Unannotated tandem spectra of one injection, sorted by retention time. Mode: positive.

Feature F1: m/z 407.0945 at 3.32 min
{"peak_list": [[73.0295,63],[151.0643,95],[277.1790,70],[288.2060,44],[301.0558,33],[309.1688,17],[315.1008,55],[319.7944,50],[322.1167,100],[327.1312,20],[407.0955,98]]}

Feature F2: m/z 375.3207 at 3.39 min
{"peak_list": [[212.1506,10],[247.0891,6],[267.1093,4],[270.2411,100],[270.3056,3],[271.2486,4],[300.2010,4],[311.1347,3],[313.1587,3],[328.8310,13],[330.8383,5],[331.2305,7],[336.2900,3],[357.1677,3]]}

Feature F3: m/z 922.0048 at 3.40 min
{"peak_list": [[530.3222,1],[875.4072,12],[906.9267,4],[922.0074,100]]}

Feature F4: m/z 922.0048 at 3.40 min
{"peak_list": [[168.0623,7],[843.2224,2],[922.0090,100]]}

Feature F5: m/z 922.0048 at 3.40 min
{"peak_list": [[166.0238,29],[248.9165,18],[321.9293,16],[344.9341,23],[482.9912,25],[505.9399,9],[525.9675,21],[565.9612,43],[675.9599,10],[677.9705,32],[678.4648,10],[680.9835,11],[734.2925,9],[779.2992,11],[789.9899,24],[790.9940,18],[791.9899,14],[922.0035,100]]}

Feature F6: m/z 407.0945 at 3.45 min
{"peak_list": [[85.0648,11],[227.1773,32],[287.1442,34],[388.1533,6],[407.0990,100]]}

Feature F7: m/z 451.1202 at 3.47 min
{"peak_list": [[134.1180,23],[170.0821,23],[291.1327,7],[341.1360,10],[388.1454,15],[451.1212,100]]}

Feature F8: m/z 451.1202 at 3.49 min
{"peak_list": [[175.0169,24],[317.1014,58],[331.1650,22],[353.8527,18],[371.8626,10],[377.0825,14],[451.1218,100]]}

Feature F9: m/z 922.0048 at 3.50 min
{"peak_list": [[62.0799,15],[789.9880,2],[856.2403,4],[857.5169,3],[903.8651,8],[922.0079,100]]}

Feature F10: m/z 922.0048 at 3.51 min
{"peak_list": [[98.0953,21],[167.9406,11],[228.9088,47],[237.9435,4],[247.9854,24],[260.9563,24],[320.9261,17],[454.9323,4],[462.0008,16],[523.9479,15],[570.9596,34],[586.0795,5],[586.8280,14],[677.9797,28],[678.9720,27],[789.9792,66],[790.9911,43],[922.0040,100]]}

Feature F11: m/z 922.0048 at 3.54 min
{"peak_list": [[451.9429,5],[565.9550,3],[712.2838,4],[773.1791,3],[922.0053,100]]}

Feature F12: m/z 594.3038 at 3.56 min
{"peak_list": [[257.1114,2],[517.1314,4],[518.2225,1],[594.2988,100]]}

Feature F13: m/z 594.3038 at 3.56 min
{"peak_list": [[123.0451,24],[295.1507,21],[357.1184,13],[394.1613,25],[455.1309,15],[481.0914,22],[576.2964,10],[578.2920,20],[594.3018,100]]}

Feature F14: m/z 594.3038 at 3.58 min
{"peak_list": [[89.0587,9],[177.1140,18],[495.0391,4],[517.2260,4],[529.1009,2],[594.3005,100]]}

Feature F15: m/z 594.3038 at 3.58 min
{"peak_list": [[89.0608,100],[166.9423,9],[177.1097,14],[359.1471,7],[486.6792,9],[501.2401,38],[518.2255,23],[539.2697,49],[558.2773,45],[576.2865,16],[579.1174,21],[594.3062,67]]}

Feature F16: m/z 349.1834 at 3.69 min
{"peak_list": [[89.0585,18],[107.0851,16],[190.1280,5],[199.1446,22],[216.1452,20],[242.1953,39],[288.2016,20],[289.1774,18],[290.3291,1],[291.1174,17],[332.8126,27],[333.1996,15],[349.1840,100]]}

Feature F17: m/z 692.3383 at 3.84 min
{"peak_list": [[58.0654,23],[133.0846,19],[205.1423,15],[397.2434,9],[636.0074,9],[647.0836,2],[651.1641,14],[674.3166,4],[685.7436,3],[692.3415,100]]}

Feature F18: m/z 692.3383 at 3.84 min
{"peak_list": [[209.9735,9],[271.1139,16],[387.0247,6],[399.2128,4],[498.2222,7],[516.2328,11],[607.2914,6],[613.0679,3],[613.3426,3],[674.9844,1],[675.3276,7],[692.3403,100]]}

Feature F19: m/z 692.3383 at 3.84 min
{"peak_list": [[69.0330,51],[87.0295,12],[263.1296,24],[271.0553,8],[271.1127,100],[272.1164,28],[272.1720,5],[307.1856,14],[426.2043,36],[436.7872,5],[474.2162,41],[517.2379,20],[556.2747,10],[623.3745,11],[649.3486,10],[656.3314,11],[674.3262,12]]}

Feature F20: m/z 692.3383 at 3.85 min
{"peak_list": [[133.0853,22],[269.1933,3],[271.1158,36],[312.1899,4],[442.2277,1],[442.7424,8],[516.2341,21],[517.2402,1],[570.2540,14],[574.2827,3],[630.3273,3],[656.3336,5],[666.1003,2],[674.3337,17],[675.3454,13],[679.0715,3],[692.3387,100]]}

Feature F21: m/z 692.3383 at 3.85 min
{"peak_list": [[73.0270,50],[73.0652,10],[89.0585,15],[141.0496,100],[159.0429,31],[198.9202,24],[271.1146,75],[409.4837,22],[445.2019,16],[457.2180,11],[466.1906,24],[504.2393,30],[530.0425,18],[538.2526,17],[674.3291,9],[675.3455,14],[677.3277,33],[692.3392,18]]}

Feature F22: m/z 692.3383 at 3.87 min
{"peak_list": [[393.0138,1],[485.2937,11],[613.3261,5],[657.3784,3],[674.0829,4],[675.8605,1],[676.7012,2],[679.4073,5],[692.3399,100]]}

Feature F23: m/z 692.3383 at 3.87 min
{"peak_list": [[225.1169,3],[271.1125,4],[272.1198,19],[283.1803,10],[509.2749,5],[516.2396,11],[528.2758,3],[538.2461,18],[558.2763,3],[674.3244,22],[675.3180,14],[676.3484,5],[692.3405,100]]}

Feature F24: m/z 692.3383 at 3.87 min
{"peak_list": [[59.0511,30],[173.0556,16],[267.1764,10],[271.1129,100],[272.1148,29],[318.1520,13],[398.1701,29],[426.2083,16],[431.8048,6],[538.2526,14],[581.1606,2],[675.3284,31],[692.3427,23]]}

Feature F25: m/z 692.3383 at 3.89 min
{"peak_list": [[133.0871,15],[271.1182,2],[375.1532,5],[377.1947,10],[397.0290,12],[410.9243,2],[410.9536,4],[411.8368,3],[436.1853,9],[441.8055,4],[533.8198,12],[546.2740,12],[549.6497,9],[674.3217,6],[675.2372,3],[675.3246,5],[676.3358,6],[692.3363,100]]}

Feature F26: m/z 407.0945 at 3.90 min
{"peak_list": [[133.0841,18],[145.0264,4],[207.1171,20],[222.0606,14],[287.1523,4],[295.8087,25],[307.1535,22],[311.1960,6],[318.1989,5],[318.7619,2],[346.1187,10],[365.1253,9],[371.1861,8],[407.0945,100]]}

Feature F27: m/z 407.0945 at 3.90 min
{"peak_list": [[127.0042,100],[127.0282,4],[309.1657,53],[327.1186,4],[369.1417,52],[407.0974,45]]}

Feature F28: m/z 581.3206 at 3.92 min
{"peak_list": [[89.0580,31],[458.0002,10],[517.2977,6],[581.3180,100]]}

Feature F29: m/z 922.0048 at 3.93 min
{"peak_list": [[215.9983,38],[288.0009,6],[453.9470,8],[677.9793,17],[745.4318,14],[789.9938,14],[858.5909,12],[922.0067,100]]}

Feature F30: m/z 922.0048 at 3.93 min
{"peak_list": [[75.0026,11],[227.9251,30],[309.9772,3],[402.9432,12],[437.2595,25],[453.9474,7],[545.9539,28],[565.9581,8],[567.9663,7],[657.9754,6],[677.9675,19],[762.4814,23],[789.9966,15],[790.9957,20],[861.4341,6],[922.0097,100]]}

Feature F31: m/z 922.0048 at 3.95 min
{"peak_list": [[176.9944,3],[229.9201,9],[230.9286,3],[339.9376,3],[922.0076,100]]}

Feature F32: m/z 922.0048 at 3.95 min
{"peak_list": [[102.0648,47],[135.0771,16],[230.2292,6],[320.9135,7],[321.9293,22],[339.9355,11],[342.9184,32],[511.1209,11],[515.9626,10],[545.9631,6],[576.1274,9],[585.9639,26],[677.9725,12],[678.3302,9],[678.9764,9],[789.9907,38],[791.9930,11],[921.9982,100]]}

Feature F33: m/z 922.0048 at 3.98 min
{"peak_list": [[256.0949,12],[257.9354,21],[298.9546,10],[320.9165,16],[321.9289,11],[453.9482,8],[456.9431,13],[545.9469,29],[565.9776,8],[566.9512,19],[650.3319,27],[657.9583,11],[675.9647,19],[677.9753,40],[678.9722,7],[771.6348,33],[789.9973,9],[922.0060,100]]}

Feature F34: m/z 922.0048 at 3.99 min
{"peak_list": [[575.2495,2],[720.1124,13],[789.1656,5],[802.3327,4],[804.2691,4],[837.4874,6],[913.4899,10],[922.0059,100]]}

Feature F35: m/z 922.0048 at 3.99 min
{"peak_list": [[655.9713,1],[789.9944,5],[830.2256,13],[922.0081,100]]}

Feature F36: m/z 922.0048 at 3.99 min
{"peak_list": [[64.9763,9],[149.9504,30],[220.9652,18],[227.9249,32],[229.9240,42],[321.9306,26],[341.9289,24],[433.9457,24],[437.0272,16],[545.9551,23],[677.9747,67],[678.0485,7],[696.9747,8],[714.4484,35],[761.9977,10],[789.9890,34],[887.3797,23],[922.0095,100]]}

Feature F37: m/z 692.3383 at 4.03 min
{"peak_list": [[89.0597,15],[162.0250,5],[407.0960,16],[625.0864,28],[692.3361,100]]}

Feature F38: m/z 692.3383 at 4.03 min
{"peak_list": [[89.0611,14],[103.0385,11],[141.0491,52],[287.1089,100],[287.1525,2],[288.0009,17],[288.1101,35],[327.1880,24],[381.7580,14],[407.0906,13],[464.5214,7],[674.3351,15],[675.3210,37],[676.3401,13],[692.3434,57]]}

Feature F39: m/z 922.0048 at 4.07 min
{"peak_list": [[341.9332,10],[454.9545,3],[786.1407,8],[789.3793,3],[811.2717,2],[916.5591,7],[922.0079,100]]}

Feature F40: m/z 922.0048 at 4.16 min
{"peak_list": [[149.9459,20],[166.9554,9],[270.2451,18],[329.9824,15],[339.9376,6],[341.9296,24],[431.9438,7],[545.9567,40],[565.9632,9],[657.9665,6],[677.9813,41],[678.9569,53],[789.6718,9],[789.9896,50],[790.9808,4],[823.3122,4],[922.0085,100]]}

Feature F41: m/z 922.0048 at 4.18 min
{"peak_list": [[113.0599,16],[545.8041,3],[839.1317,3],[904.5320,5],[904.7931,2],[922.0076,100]]}

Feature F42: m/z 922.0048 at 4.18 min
{"peak_list": [[261.1468,7],[565.9594,5],[571.0755,11],[789.9938,5],[922.0095,100]]}

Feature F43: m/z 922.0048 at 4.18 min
{"peak_list": [[207.0183,22],[226.0154,3],[229.9185,11],[268.0151,10],[321.9347,28],[433.9521,3],[474.9676,3],[544.9736,3],[545.9572,16],[565.9630,11],[595.0056,11],[651.3168,5],[677.9671,4],[678.9668,14],[790.0057,7],[791.9879,2],[922.0037,100]]}

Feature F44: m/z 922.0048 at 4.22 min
{"peak_list": [[854.7157,2],[903.0170,3],[922.0118,100]]}

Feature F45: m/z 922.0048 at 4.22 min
{"peak_list": [[377.1686,2],[474.9357,1],[521.2489,3],[565.9710,16],[657.9579,3],[790.9818,7],[902.0026,8],[922.0078,100]]}

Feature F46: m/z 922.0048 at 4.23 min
{"peak_list": [[155.9796,68],[159.0907,37],[169.9511,31],[228.9109,58],[248.9168,49],[411.9366,38],[445.7847,24],[565.9630,81],[566.9693,13],[595.0306,22],[657.9757,18],[658.0197,7],[677.3437,7],[677.9762,15],[678.8301,8],[722.4111,22],[789.9783,71],[922.0138,100]]}

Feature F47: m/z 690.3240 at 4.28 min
{"peak_list": [[55.0533,100],[207.0566,27],[253.1609,21],[415.2574,16],[487.0703,5],[624.9124,9],[690.3232,58]]}

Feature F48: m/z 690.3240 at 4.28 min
{"peak_list": [[271.1136,53],[358.1271,18],[559.0596,22],[672.3032,26],[674.3347,6],[674.9123,13],[690.3201,100]]}

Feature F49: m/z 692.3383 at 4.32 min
{"peak_list": [[191.0935,9],[271.1130,8],[357.1994,5],[419.7871,2],[506.9875,1],[542.3156,4],[603.3458,5],[629.8646,4],[639.8320,8],[658.3689,1],[674.3183,9],[675.1277,5],[692.3387,100]]}

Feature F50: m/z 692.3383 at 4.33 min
{"peak_list": [[89.0620,7],[141.0505,12],[271.1169,15],[332.9211,12],[433.8001,4],[445.9346,3],[650.3773,26],[652.3675,5],[660.3059,3],[661.3049,4],[674.3266,18],[675.3364,13],[692.3367,100]]}

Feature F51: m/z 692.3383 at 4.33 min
{"peak_list": [[55.0538,5],[73.0295,30],[107.0473,15],[136.9518,55],[141.0502,14],[183.0626,14],[203.0521,26],[271.1149,100],[271.2485,7],[272.1183,13],[374.2053,13],[410.2086,14],[427.2101,25],[513.2665,5],[614.3438,11],[674.3231,10],[675.3324,21]]}

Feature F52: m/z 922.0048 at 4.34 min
{"peak_list": [[115.0166,11],[248.9165,3],[565.9632,4],[789.9946,6],[906.1638,5],[922.0034,100]]}

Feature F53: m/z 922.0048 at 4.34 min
{"peak_list": [[104.0333,10],[155.9887,32],[212.9143,8],[229.9237,9],[249.9255,17],[250.0786,23],[301.9236,8],[343.1294,6],[346.9248,12],[377.1081,23],[441.9888,38],[453.9483,7],[677.9693,7],[678.9809,7],[770.9766,16],[789.9884,50],[790.9850,9],[922.0042,100]]}

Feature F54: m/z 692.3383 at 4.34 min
{"peak_list": [[146.0930,8],[243.1512,3],[421.1061,5],[474.8285,3],[547.9706,6],[614.3357,4],[647.8716,10],[658.3727,4],[679.4066,1],[692.3382,100]]}

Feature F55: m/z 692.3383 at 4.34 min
{"peak_list": [[229.1180,12],[271.1143,59],[291.1586,4],[399.2128,12],[426.1979,8],[517.2432,17],[615.3337,4],[646.3385,4],[647.3322,3],[657.0200,10],[660.3053,17],[662.3057,9],[663.4305,3],[674.3346,5],[675.3231,1],[676.3341,21],[692.3449,100]]}

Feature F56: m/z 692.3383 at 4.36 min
{"peak_list": [[133.0816,11],[270.1841,42],[282.2388,3],[297.1517,18],[558.7438,20],[614.3433,7],[647.7902,1],[661.3348,6],[675.3364,1],[679.4156,5],[692.3395,100]]}

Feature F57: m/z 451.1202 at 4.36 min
{"peak_list": [[100.1126,29],[210.0641,8],[223.0933,10],[231.0764,27],[331.1281,14],[368.1555,9],[371.1665,38],[396.0992,16],[433.1557,25],[451.1171,100]]}

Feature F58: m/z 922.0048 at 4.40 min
{"peak_list": [[545.9475,6],[922.0090,100]]}

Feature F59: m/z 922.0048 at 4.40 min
{"peak_list": [[484.3362,1],[487.0793,5],[789.9747,12],[922.0031,100]]}

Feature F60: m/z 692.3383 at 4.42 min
{"peak_list": [[271.1125,27],[350.2013,14],[407.0996,14],[605.3065,13],[627.0536,2],[652.6985,5],[681.3324,8],[692.3395,100]]}

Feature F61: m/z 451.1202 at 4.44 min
{"peak_list": [[131.0067,17],[142.9369,100],[227.1396,27],[331.1729,56],[388.1537,2],[393.2157,11],[394.2065,37],[451.1225,17]]}

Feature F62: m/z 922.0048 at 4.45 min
{"peak_list": [[854.8176,9],[855.9251,5],[877.2581,16],[889.8660,16],[922.0126,100]]}

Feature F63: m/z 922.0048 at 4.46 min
{"peak_list": [[433.9521,5],[545.0871,7],[652.7563,2],[657.9724,5],[658.9749,12],[677.9842,3],[790.0038,2],[790.3066,2],[922.0083,100]]}

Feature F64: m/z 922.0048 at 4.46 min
{"peak_list": [[68.9696,20],[227.9248,21],[248.9155,28],[434.9517,2],[493.2852,2],[543.9611,15],[545.9550,8],[657.9760,9],[677.9671,13],[767.4485,6],[789.9861,50],[790.9892,6],[922.0052,100]]}

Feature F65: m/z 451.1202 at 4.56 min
{"peak_list": [[131.0862,14],[137.9536,16],[313.1797,34],[344.1860,100],[349.2327,58],[408.2029,43],[419.2746,33]]}

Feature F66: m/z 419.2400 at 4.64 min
{"peak_list": [[333.2419,8],[348.8199,10],[356.7937,3],[369.8082,3],[373.1638,8],[401.1839,4],[419.2385,100]]}

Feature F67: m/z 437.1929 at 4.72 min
{"peak_list": [[62.0606,100],[67.0633,2],[279.0252,11],[337.1435,10],[437.1867,52]]}

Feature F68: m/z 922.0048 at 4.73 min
{"peak_list": [[152.0685,19],[853.4056,6],[856.7065,5],[922.0074,100]]}

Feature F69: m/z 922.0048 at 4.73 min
{"peak_list": [[253.0637,18],[261.0881,15],[292.9879,8],[370.9786,4],[459.1371,8],[528.2961,18],[565.9720,11],[852.2590,4],[911.6019,4],[922.0056,100]]}

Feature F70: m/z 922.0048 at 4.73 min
{"peak_list": [[127.9863,19],[161.0306,36],[176.0931,5],[177.9810,16],[259.9577,6],[321.9279,9],[483.9560,26],[565.9631,3],[566.8895,3],[633.0072,12],[635.9784,3],[677.9695,68],[678.9769,28],[771.9898,10],[789.9902,54],[790.3958,28],[791.0004,8],[922.0063,100]]}

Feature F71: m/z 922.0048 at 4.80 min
{"peak_list": [[166.9537,5],[249.9264,3],[255.9226,2],[399.2198,7],[536.9714,5],[646.3060,2],[816.3468,7],[821.1111,6],[827.2813,10],[859.1580,4],[913.0807,4],[922.0049,100]]}

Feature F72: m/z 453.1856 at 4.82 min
{"peak_list": [[252.9397,8],[279.1245,17],[283.1444,2],[349.8436,4],[351.1248,4],[355.0823,9],[360.8628,20],[412.2458,15],[414.2118,12],[453.1873,100]]}

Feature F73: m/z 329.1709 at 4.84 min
{"peak_list": [[86.9136,12],[105.0336,56],[135.0791,42],[167.1085,33],[169.1770,60],[171.0805,33],[197.1301,14],[204.1133,32],[209.1332,14],[229.1036,15],[288.1151,26],[299.1217,40],[300.8018,31],[311.2021,17],[329.1697,100]]}

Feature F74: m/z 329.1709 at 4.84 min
{"peak_list": [[85.0640,56],[98.0677,38],[98.9829,40],[147.0794,74],[153.0919,55],[156.0877,100],[169.0864,11],[185.1297,43],[187.1124,29],[213.0915,73],[213.1268,8],[249.8334,5],[254.2457,43],[301.1691,67]]}

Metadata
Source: Tolypocladium inflatum
Instrument: 6545 Q-TOF LC/MS
Preparation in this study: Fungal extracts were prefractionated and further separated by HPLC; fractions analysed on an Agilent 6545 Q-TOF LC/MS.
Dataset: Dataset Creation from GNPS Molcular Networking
